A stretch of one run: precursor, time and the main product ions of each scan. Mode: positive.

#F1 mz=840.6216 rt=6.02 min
184.074: 23
782.565: 100
822.598: 56

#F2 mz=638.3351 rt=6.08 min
223.057: 3
279.115: 6
335.181: 4
453.118: 5
509.182: 23
565.246: 18
621.307: 100
621.446: 2
638.336: 17

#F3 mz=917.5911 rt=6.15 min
184.078: 3
217.157: 5
219.172: 14
260.167: 5
261.145: 3
263.161: 3
346.178: 4
362.171: 5
363.175: 6
485.215: 2
525.290: 8
564.338: 7
564.358: 3
581.352: 8
612.886: 4
686.449: 3
702.382: 5
743.445: 7
756.585: 4
759.419: 2
782.513: 7
799.504: 40
846.683: 5
864.667: 2
865.562: 7
882.638: 7
899.706: 2
917.602: 100

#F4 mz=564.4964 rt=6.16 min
57.073: 3
133.101: 5
193.124: 4
195.061: 4
211.130: 2
249.182: 5
277.188: 7
369.340: 2
463.413: 17
463.443: 2
491.412: 3
519.477: 100
529.455: 10
547.469: 56
564.502: 100

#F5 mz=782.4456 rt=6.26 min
86.098: 4
125.000: 8
184.073: 100
184.850: 2
184.962: 6
186.828: 2
478.327: 2
496.338: 7
526.326: 3
599.499: 2
780.055: 22

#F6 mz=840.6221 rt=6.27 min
184.073: 14
782.565: 100
822.632: 6

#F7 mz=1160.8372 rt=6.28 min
184.073: 12
597.485: 3
721.465: 4
722.475: 2
745.477: 3
758.565: 100
759.570: 28
760.576: 3
770.563: 3
780.546: 60
781.551: 33
782.564: 88
783.562: 11
804.547: 33
805.555: 17
806.582: 2
1032.706: 3
1160.833: 86

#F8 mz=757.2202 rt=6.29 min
86.098: 2
119.102: 3
184.072: 100
185.075: 4
367.325: 9
369.349: 19
370.347: 14
502.336: 11
516.517: 6
575.508: 9
738.599: 2
755.561: 2

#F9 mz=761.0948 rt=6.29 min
125.000: 4
184.073: 100
185.076: 31
186.077: 15
758.129: 3

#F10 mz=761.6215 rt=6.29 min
125.000: 2
184.074: 100
185.076: 47
186.078: 36
187.081: 5
758.567: 2
759.129: 7

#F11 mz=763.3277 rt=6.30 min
87.106: 4
184.074: 100
185.077: 50
186.077: 52
187.077: 13
187.094: 4
188.084: 5
369.347: 5
745.535: 4
748.567: 8
749.597: 4
750.584: 8
758.558: 12
758.585: 5
759.551: 7
759.579: 12
760.558: 10
760.599: 8
761.120: 7
761.601: 4

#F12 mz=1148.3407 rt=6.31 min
184.073: 5
721.474: 6
746.567: 2
758.564: 100
759.566: 12
760.555: 4
778.059: 2
780.549: 83
781.544: 8
782.567: 4
1148.335: 49

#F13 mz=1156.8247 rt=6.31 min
184.072: 3
185.077: 1
478.328: 1
502.332: 1
503.327: 1
758.561: 19
759.570: 25
760.569: 23
761.574: 12
762.581: 4
763.591: 1
777.540: 1
778.036: 2
778.541: 1
780.549: 2
783.582: 1
784.583: 1
785.593: 1
796.505: 1
1052.736: 1
1076.767: 1
1148.327: 1
1148.366: 1
1148.846: 1
1156.818: 100

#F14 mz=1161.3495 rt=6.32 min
184.072: 13
502.326: 2
758.565: 94
759.568: 30
760.547: 2
760.573: 6
780.548: 33
781.545: 23
782.565: 100
783.573: 17
784.585: 10
804.557: 5
805.543: 7
805.574: 2
806.564: 18
810.574: 2
1152.858: 4
1156.803: 2
1161.335: 67

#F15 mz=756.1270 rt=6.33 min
125.000: 4
161.136: 7
184.072: 100
185.072: 14
287.275: 3
299.194: 3
315.204: 3
317.210: 3
367.329: 8
367.345: 3
368.336: 5
369.349: 67
370.355: 45
371.361: 3
385.338: 5
685.547: 3
703.576: 5
720.560: 3
721.571: 5
736.591: 3
739.574: 3
754.124: 4

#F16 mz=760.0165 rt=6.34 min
86.098: 4
125.001: 9
184.074: 100
184.962: 3
185.076: 36
186.078: 2
497.342: 3
757.134: 10

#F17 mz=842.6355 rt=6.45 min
184.073: 11
784.582: 100
842.632: 27

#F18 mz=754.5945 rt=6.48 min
147.117: 2
161.131: 2
184.073: 3
315.195: 3
333.204: 7
351.215: 7
367.336: 11
369.351: 100
370.355: 3
371.357: 2
571.522: 5
579.533: 5
601.458: 2
683.535: 3
695.514: 6
701.548: 12
719.556: 23
737.570: 3
754.589: 77

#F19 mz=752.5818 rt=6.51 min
147.119: 2
161.133: 3
313.178: 3
331.188: 7
349.201: 6
367.209: 4
367.337: 8
369.351: 90
383.330: 4
579.534: 48
699.530: 11
717.542: 21
735.553: 11
752.573: 100

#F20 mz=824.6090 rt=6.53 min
184.073: 12
369.351: 1
525.377: 1
577.516: 1
665.566: 1
764.523: 1
764.574: 2
765.442: 1
765.476: 1
766.570: 18
789.586: 1
789.623: 1
797.588: 1
806.555: 1
806.598: 2
807.577: 1
809.587: 1
824.610: 100

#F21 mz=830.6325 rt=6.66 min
184.073: 12
647.500: 4
771.489: 4
772.583: 100
795.604: 2
813.563: 2
830.641: 34

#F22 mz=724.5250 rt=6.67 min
107.085: 1
119.084: 1
129.064: 1
163.147: 1
203.182: 1
227.182: 1
266.283: 1
279.274: 1
285.229: 1
361.272: 24
364.262: 16
369.351: 1
411.316: 1
438.292: 1
484.278: 4
583.483: 2
583.510: 6
651.388: 3
706.527: 2
707.438: 3
722.181: 1
724.523: 100

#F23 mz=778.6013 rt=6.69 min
147.115: 4
184.072: 28
185.075: 5
243.214: 3
277.220: 6
339.196: 5
357.207: 10
369.352: 88
467.370: 12
478.334: 10
479.324: 4
505.352: 16
507.364: 4
589.478: 6
617.519: 4
650.451: 3
720.564: 7
725.548: 19
743.564: 18
743.597: 10
760.582: 62
761.587: 100
762.592: 42
768.582: 3
772.606: 5
773.592: 6
774.591: 8
776.097: 6

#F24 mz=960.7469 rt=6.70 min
275.206: 1
277.217: 3
293.214: 5
391.289: 3
491.372: 1
517.429: 2
545.375: 2
615.499: 13
631.495: 17
633.505: 2
643.457: 18
755.606: 2
760.565: 2
760.588: 2
761.587: 2
767.569: 1
783.568: 1
785.606: 1
801.587: 9
809.620: 2
825.592: 1
889.690: 3
907.699: 22
925.714: 24
942.664: 1
942.739: 1
943.733: 1
960.745: 100

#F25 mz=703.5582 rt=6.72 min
184.073: 100
317.210: 6
335.221: 5
367.335: 4
369.353: 46
370.359: 13
371.105: 3
383.334: 7
384.330: 13
385.336: 12
562.522: 5
667.542: 3
685.490: 3
685.554: 15

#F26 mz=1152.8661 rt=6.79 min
184.073: 6
369.356: 2
724.495: 2
758.570: 4
759.552: 2
760.584: 100
761.585: 67
762.585: 53
782.558: 16
782.594: 2
783.571: 14
783.614: 2
784.568: 17
785.569: 4
785.601: 5
786.597: 15
786.672: 3
787.598: 5
788.581: 3
810.592: 5
834.593: 3
1152.855: 56

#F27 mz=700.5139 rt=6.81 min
161.126: 5
223.068: 10
263.247: 7
266.998: 12
281.052: 15
297.083: 17
313.273: 15
337.273: 100
341.019: 19
355.069: 64
359.015: 5
364.261: 42
369.350: 53
370.353: 10
371.099: 74
427.310: 31
429.082: 18
445.120: 40
519.144: 12
537.476: 12
537.489: 7
537.502: 5
551.505: 38
559.504: 41
593.146: 8
622.489: 6
640.480: 6
682.520: 6

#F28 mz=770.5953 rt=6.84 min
147.117: 1
161.133: 1
184.074: 14
243.213: 1
331.192: 1
349.203: 1
367.213: 1
369.353: 28
370.357: 2
371.358: 1
717.550: 1
735.550: 2
762.591: 1
770.601: 100

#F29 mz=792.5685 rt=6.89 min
124.997: 2
166.064: 4
184.073: 57
184.961: 3
185.071: 4
186.082: 4
187.079: 5
263.244: 2
341.300: 3
364.204: 2
369.349: 14
478.326: 3
502.322: 2
502.337: 5
506.354: 13
520.334: 3
524.371: 15
603.528: 24
607.571: 8
609.541: 12
651.534: 41
733.527: 11
734.566: 7
775.547: 2
780.584: 8
786.596: 100
790.012: 3

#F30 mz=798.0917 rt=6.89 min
146.982: 2
184.073: 37
185.077: 3
369.352: 3
502.327: 7
503.334: 3
506.361: 3
603.543: 3
604.543: 3
608.565: 6
625.512: 10
626.513: 7
749.509: 13
750.511: 10
786.598: 100
787.599: 76
788.599: 9
789.611: 8
790.612: 4
791.621: 2
798.087: 26

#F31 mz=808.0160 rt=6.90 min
184.074: 41
185.076: 5
786.599: 86
787.602: 100
788.605: 29

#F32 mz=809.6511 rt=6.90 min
146.981: 1
184.073: 31
604.535: 1
625.510: 1
626.516: 6
649.518: 1
749.503: 1
750.510: 7
786.597: 7
787.601: 2
788.604: 2
789.608: 1
791.637: 1
809.643: 100

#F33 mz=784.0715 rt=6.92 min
125.001: 4
184.073: 100
185.079: 8
369.353: 17
381.196: 4
383.379: 6
749.518: 4
760.586: 9
761.603: 12
762.588: 5
763.595: 2
764.619: 3
784.064: 5

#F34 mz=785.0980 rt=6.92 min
86.098: 3
124.996: 3
184.074: 100
185.080: 8
363.184: 2
369.354: 26
370.355: 7
749.533: 3
759.578: 3
761.565: 2
761.588: 2
761.608: 3
782.554: 9

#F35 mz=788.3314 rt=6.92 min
86.098: 3
125.001: 5
184.074: 100
185.077: 46
186.078: 18
786.065: 10

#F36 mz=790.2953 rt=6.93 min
125.000: 3
184.073: 100
185.076: 37
186.078: 38
187.081: 6
369.354: 6
774.620: 3
775.607: 4
776.619: 17
786.594: 27
787.603: 20
788.078: 5
788.605: 10

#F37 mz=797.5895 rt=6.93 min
184.074: 28
185.077: 3
502.325: 3
603.533: 4
608.568: 6
625.515: 11
749.505: 13
780.585: 2
786.599: 100
787.601: 22
788.605: 20
789.607: 19
790.615: 10
791.608: 3
797.597: 59

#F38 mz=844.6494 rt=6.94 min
184.074: 10
786.598: 100
844.649: 19

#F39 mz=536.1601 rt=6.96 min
73.047: 1
147.064: 6
149.044: 4
221.078: 7
223.058: 3
265.019: 5
281.023: 2
281.051: 54
297.084: 4
299.059: 18
324.994: 5
326.962: 12
341.018: 13
359.007: 2
359.042: 2
415.036: 22
483.795: 1
503.102: 30
519.138: 27
536.161: 100

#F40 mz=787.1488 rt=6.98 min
86.098: 3
125.000: 6
184.073: 100
185.076: 12
784.067: 4
785.074: 4

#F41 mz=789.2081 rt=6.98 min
124.999: 4
184.073: 100
185.076: 31
186.078: 15
774.597: 11
786.600: 12
787.598: 3

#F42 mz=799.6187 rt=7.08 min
149.022: 1
184.073: 13
185.076: 2
186.078: 1
219.176: 2
335.219: 1
363.181: 2
369.353: 7
370.356: 8
391.284: 5
392.287: 5
397.383: 1
398.387: 1
525.274: 1
581.338: 2
604.478: 1
620.521: 1
686.558: 2
687.384: 1
702.521: 1
704.584: 1
743.435: 1
746.599: 1
764.614: 1
781.556: 2
786.602: 5
787.596: 2
799.628: 100

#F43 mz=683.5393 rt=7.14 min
105.073: 1
121.103: 1
132.135: 2
132.144: 1
161.128: 2
187.153: 1
247.242: 1
312.241: 2
315.191: 4
337.277: 12
338.278: 10
369.355: 28
370.358: 2
383.325: 3
383.340: 8
386.268: 3
412.316: 1
534.539: 1
648.502: 8
648.522: 3
666.492: 1
666.508: 3
666.530: 5
666.584: 3
683.539: 100

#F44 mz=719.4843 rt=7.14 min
59.063: 2
147.119: 3
149.137: 3
151.111: 2
161.132: 5
184.073: 8
203.177: 3
215.181: 2
229.193: 3
233.227: 3
247.246: 3
315.197: 9
333.207: 12
351.216: 13
368.205: 2
369.351: 100
370.354: 5
383.339: 3
384.328: 2
422.303: 2
535.414: 7
600.521: 3
683.537: 16
701.551: 19
717.224: 4
719.488: 30

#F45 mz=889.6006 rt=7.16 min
163.112: 5
184.074: 2
219.175: 48
307.117: 3
334.177: 2
346.180: 4
362.170: 10
363.180: 7
468.215: 3
524.277: 10
525.283: 8
564.341: 10
580.339: 4
581.346: 9
630.320: 2
648.313: 2
686.380: 22
687.382: 4
704.389: 3
742.444: 16
743.453: 19
782.510: 3
798.495: 6
799.512: 98
812.617: 4
889.604: 100

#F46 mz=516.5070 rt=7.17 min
135.119: 3
147.119: 2
243.209: 3
247.243: 3
259.245: 3
264.268: 100
369.353: 61
383.370: 21
516.513: 76

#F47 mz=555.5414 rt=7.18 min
253.273: 3
264.270: 12
265.272: 31
266.275: 23
267.279: 7
282.276: 3
283.281: 4
284.287: 4
369.345: 4
370.354: 10
507.516: 3
519.521: 9
535.525: 11
537.533: 100
555.545: 21

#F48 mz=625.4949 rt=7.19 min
59.063: 10
264.265: 7
370.360: 10
397.400: 5
534.512: 8
534.536: 11
552.532: 2
625.504: 100

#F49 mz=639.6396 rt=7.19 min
88.113: 35
102.127: 1
264.269: 6
369.353: 1
509.190: 2
510.193: 3
510.275: 1
510.302: 2
516.517: 2
534.524: 30
552.538: 9
566.245: 1
566.352: 3
622.298: 7
622.321: 7
622.407: 11
622.435: 1
637.550: 2
639.636: 100

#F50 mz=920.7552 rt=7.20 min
370.358: 3
519.412: 4
529.384: 5
529.412: 3
534.520: 4
573.486: 6
591.493: 4
611.467: 13
629.472: 6
629.506: 3
715.576: 3
727.585: 7
745.599: 5
753.601: 16
762.603: 5
767.613: 32
785.599: 2
785.630: 13
800.543: 3
839.705: 4
849.692: 21
860.564: 27
860.612: 3
867.702: 100
885.714: 28
902.740: 5
902.862: 4
920.752: 70

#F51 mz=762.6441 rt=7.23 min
86.098: 3
125.000: 6
184.074: 100
492.343: 3
510.353: 5
760.149: 16

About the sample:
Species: Rattus norvegicus
Genotype: high capacity runner
Feeding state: Fed
Method: reversed phase LC-QTOF
Treatment: caloric restriction 40%
Material: plasma
Time: 52 weeks of diet
Project: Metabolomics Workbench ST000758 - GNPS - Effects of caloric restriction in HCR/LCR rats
